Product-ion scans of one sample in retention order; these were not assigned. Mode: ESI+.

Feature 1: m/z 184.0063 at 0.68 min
{184.0077[100]; 130.0371[43]; 167.0682[10]; 138.0931[9]; 155.9720[8]; 177.9799[8]; 141.0666[7]; 84.9580[7]; 147.0668[7]; 75.0228[7]; 80.0113[7]; 144.9468[7]; 79.0197[6]; 150.9587[6]}

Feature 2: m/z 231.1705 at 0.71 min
{231.1710[100]; 86.0959[22]; 130.0844[9]; 129.1032[7]; 229.1591[6]; 147.1136[5]; 184.1325[4]; 213.1611[4]; 168.1370[4]; 187.1476[3]; 156.0771[3]; 215.1417[3]; 214.1457[3]; 84.0768[3]}

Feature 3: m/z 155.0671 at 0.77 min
{155.0658[100]; 86.0999[15]; 140.0281[13]; 136.9285[11]; 79.0567[10]; 89.0066[10]; 113.9148[9]; 131.9736[9]; 139.0389[9]; 83.0118[9]; 95.0756[9]; 97.0669[8]; 110.0633[7]; 113.9629[7]}

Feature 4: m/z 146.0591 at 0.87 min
{118.0637[100]; 146.0613[88]; 91.0522[18]; 117.0578[11]; 119.0722[9]; 82.0551[8]; 129.1363[5]; 127.0705[5]}

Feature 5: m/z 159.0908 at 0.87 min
{159.0894[100]; 115.0212[14]; 142.0619[13]; 90.0582[10]; 129.0191[8]; 128.9523[8]; 133.0750[8]; 141.9600[7]; 117.0534[3]}

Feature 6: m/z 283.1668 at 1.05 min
{283.1661[100]; 123.0422[16]; 210.1991[16]; 192.1026[15]; 237.1973[15]; 155.0868[15]; 238.1623[15]; 204.0943[14]; 176.9908[14]; 165.0525[13]; 117.0864[12]; 161.0617[11]; 162.0891[11]; 164.0693[11]}

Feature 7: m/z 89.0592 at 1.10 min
{89.0592[100]; 87.0037[14]}

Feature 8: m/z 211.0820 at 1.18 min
{211.0854[100]; 154.0630[10]; 209.1326[8]; 169.0904[8]; 187.0881[7]; 165.1027[7]; 195.1351[7]; 96.0359[6]; 195.0373[6]; 144.9801[6]; 177.0907[6]; 85.0325[5]; 143.9986[5]; 86.0915[5]}

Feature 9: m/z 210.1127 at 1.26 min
{210.1133[100]; 96.0442[8]; 195.0574[6]; 145.0893[5]; 167.1170[4]; 205.0406[4]; 97.0440[4]; 124.0986[4]; 136.0944[4]; 188.1324[4]; 196.0607[4]; 105.0307[4]; 154.0653[3]; 122.0219[3]}

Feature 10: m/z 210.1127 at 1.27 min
{210.1144[100]; 154.0625[24]; 95.0853[12]; 126.0721[12]; 96.0422[10]; 121.0777[10]; 155.0594[10]; 84.0780[9]; 196.0527[9]; 153.0548[8]; 144.9545[8]; 177.0397[8]; 168.1070[7]; 122.0930[7]}

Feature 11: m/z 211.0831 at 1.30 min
{211.0799[100]; 96.0424[37]; 126.0653[15]; 183.0911[14]; 169.1197[12]; 136.0763[11]; 110.0576[11]; 196.0590[11]; 131.0506[11]; 74.9712[10]; 84.9602[10]; 139.0358[9]; 176.0231[9]; 154.0617[8]}

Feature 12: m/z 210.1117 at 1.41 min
{210.1144[100]; 136.0749[26]; 121.0670[15]; 193.0884[13]; 118.0671[13]; 119.0439[9]; 165.0992[9]; 178.0848[6]}

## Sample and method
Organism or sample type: Homo sapiens
Acquired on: maXis
Method: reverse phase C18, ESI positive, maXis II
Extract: methanol-water (1:1)
Material: feces
Clinical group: healthy
Dataset: twin study
Keywords: fecal, NAFLD, twins
